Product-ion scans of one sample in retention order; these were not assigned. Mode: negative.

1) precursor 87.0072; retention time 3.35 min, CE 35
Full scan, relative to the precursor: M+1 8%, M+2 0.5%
strong (>30%): 87.0072
medium (5-30%): 59.0123
weak (<5%): 51.9201

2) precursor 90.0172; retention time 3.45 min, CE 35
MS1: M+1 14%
strong (>30%): 90.0172
medium (5-30%): 61.0189 74.9890
weak (<5%): 64.1848 87.8048

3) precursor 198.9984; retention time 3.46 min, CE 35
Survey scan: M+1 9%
strong (>30%): 68.9941 128.9951
medium (5-30%): 58.9923 146.9858 181.1329

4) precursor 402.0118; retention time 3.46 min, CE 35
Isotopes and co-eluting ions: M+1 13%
strong (>30%): 212.0009
medium (5-30%): 79.9557 80.9636 132.0438

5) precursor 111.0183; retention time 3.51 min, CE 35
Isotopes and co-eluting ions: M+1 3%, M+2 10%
strong (>30%): 68.9941
medium (5-30%): 69.0331 85.0280
weak (<5%): 58.0330

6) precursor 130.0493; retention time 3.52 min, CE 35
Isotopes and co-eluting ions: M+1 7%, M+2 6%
strong (>30%): 88.0387
medium (5-30%): 74.0231 130.0491

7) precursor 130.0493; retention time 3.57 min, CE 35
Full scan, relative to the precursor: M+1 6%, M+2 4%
strong (>30%): 71.0124 87.0071 88.0387 90.0455 91.0488 115.9192
medium (5-30%): 125.0277

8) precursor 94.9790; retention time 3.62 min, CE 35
strong (>30%): 76.9684 94.9789

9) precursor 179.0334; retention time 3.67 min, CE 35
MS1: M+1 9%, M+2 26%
strong (>30%): 62.9625 119.0485 135.0433 151.0148 163.0385
medium (5-30%): 72.9916 80.9637 95.9333 108.0439
weak (<5%): 79.9561

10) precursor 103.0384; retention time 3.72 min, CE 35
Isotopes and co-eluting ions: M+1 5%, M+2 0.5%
strong (>30%): 59.0123 103.0384
medium (5-30%): 57.0331

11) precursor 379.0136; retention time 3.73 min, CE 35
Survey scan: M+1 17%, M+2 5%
strong (>30%): 59.0123 89.0228 117.0177
medium (5-30%): 71.0123
weak (<5%): 135.0281

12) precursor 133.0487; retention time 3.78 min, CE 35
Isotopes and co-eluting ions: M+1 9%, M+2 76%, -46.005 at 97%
strong (>30%): 80.9635 91.0488 133.0493
medium (5-30%): 57.0331 71.0123 87.0072 115.9190
weak (<5%): 59.0122 68.9941 72.9916 87.0435 90.9379 98.0569 102.1142

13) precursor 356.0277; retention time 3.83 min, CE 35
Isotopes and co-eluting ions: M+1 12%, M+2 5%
strong (>30%): 166.0163

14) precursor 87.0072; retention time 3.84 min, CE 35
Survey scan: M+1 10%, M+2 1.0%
strong (>30%): 87.0071
medium (5-30%): 59.0123
weak (<5%): 55.0145 59.9838 66.0251

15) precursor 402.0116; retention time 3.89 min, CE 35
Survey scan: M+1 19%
strong (>30%): 212.0009
medium (5-30%): 79.9557 80.9636 132.0439

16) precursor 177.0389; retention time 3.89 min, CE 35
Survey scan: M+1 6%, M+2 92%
strong (>30%): 148.9993
medium (5-30%): 72.9914 78.9574 79.9558 80.9635 107.0485 136.0058 161.8784

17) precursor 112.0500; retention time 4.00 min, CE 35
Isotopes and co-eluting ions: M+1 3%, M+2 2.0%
strong (>30%): 112.0499
weak (<5%): 68.9941 69.0330 85.0275

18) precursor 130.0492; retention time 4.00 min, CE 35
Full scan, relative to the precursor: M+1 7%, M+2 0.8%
strong (>30%): 88.0387
medium (5-30%): 58.0283 130.0493

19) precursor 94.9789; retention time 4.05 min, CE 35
strong (>30%): 76.9684 94.9789

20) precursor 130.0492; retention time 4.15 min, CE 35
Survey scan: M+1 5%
strong (>30%): 59.0123 60.0350 87.0069 88.0387 91.0488 114.0228 115.0192 115.9195
medium (5-30%): 55.9679 57.0330 68.9940 90.0450 115.0778

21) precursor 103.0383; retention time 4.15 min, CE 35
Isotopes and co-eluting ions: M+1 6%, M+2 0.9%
strong (>30%): 59.0123 73.0279 103.0383

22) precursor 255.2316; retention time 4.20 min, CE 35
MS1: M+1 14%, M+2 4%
strong (>30%): 255.2316
weak (<5%): 102.0923

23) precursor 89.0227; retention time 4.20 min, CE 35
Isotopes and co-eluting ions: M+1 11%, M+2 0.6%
strong (>30%): 59.0123 73.0190 74.0221 74.9893
medium (5-30%): 58.0045 71.0123 72.9917 89.0229

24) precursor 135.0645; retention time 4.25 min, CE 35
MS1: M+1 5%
strong (>30%): 87.0435
medium (5-30%): 55.0174 69.0330 71.0123 85.0278 135.0646

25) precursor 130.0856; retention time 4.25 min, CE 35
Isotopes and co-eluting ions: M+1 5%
strong (>30%): 130.0856
medium (5-30%): 88.0388
weak (<5%): 58.0283 84.0800

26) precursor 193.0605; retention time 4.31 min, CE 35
strong (>30%): 118.0292 193.0601
medium (5-30%): 59.0123 71.0123 73.0280 83.0121 85.0280 101.0228 105.0642 113.0226 149.0544
weak (<5%): 72.9913 74.0224 80.9633 89.0225 93.0329 99.0069

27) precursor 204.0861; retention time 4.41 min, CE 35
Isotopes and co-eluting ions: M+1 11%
strong (>30%): 60.9916
medium (5-30%): 72.9915 116.0487 118.0292 142.0644 158.0593 186.0545
weak (<5%): 164.0694

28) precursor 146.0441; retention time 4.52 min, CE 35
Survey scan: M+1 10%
strong (>30%): 59.0123 72.9915 85.0279
medium (5-30%): 57.0331 70.0283 71.0120 73.0279 84.0438 85.0643 87.0072 87.0436 101.0592 103.0384 120.0648 129.0542
weak (<5%): 69.9621 76.0412 94.0078

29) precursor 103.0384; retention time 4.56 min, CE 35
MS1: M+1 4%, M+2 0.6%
strong (>30%): 59.0123 59.0235 73.0279 103.0384

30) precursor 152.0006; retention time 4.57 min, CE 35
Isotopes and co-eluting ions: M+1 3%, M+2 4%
strong (>30%): 152.0007
medium (5-30%): 79.9557 80.9636 106.9791
weak (<5%): 88.0388

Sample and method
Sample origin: Mus musculus
MS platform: Thermo Q Exactive Orbitrap
Time: embryonic day 18
Health: diabetic pregnancy (hyperglycemic)
Treatment: 13C-glucose infusion of dam for 3 hours
Material: maternal serum
Genotype: Akita diabetic dam
Dataset: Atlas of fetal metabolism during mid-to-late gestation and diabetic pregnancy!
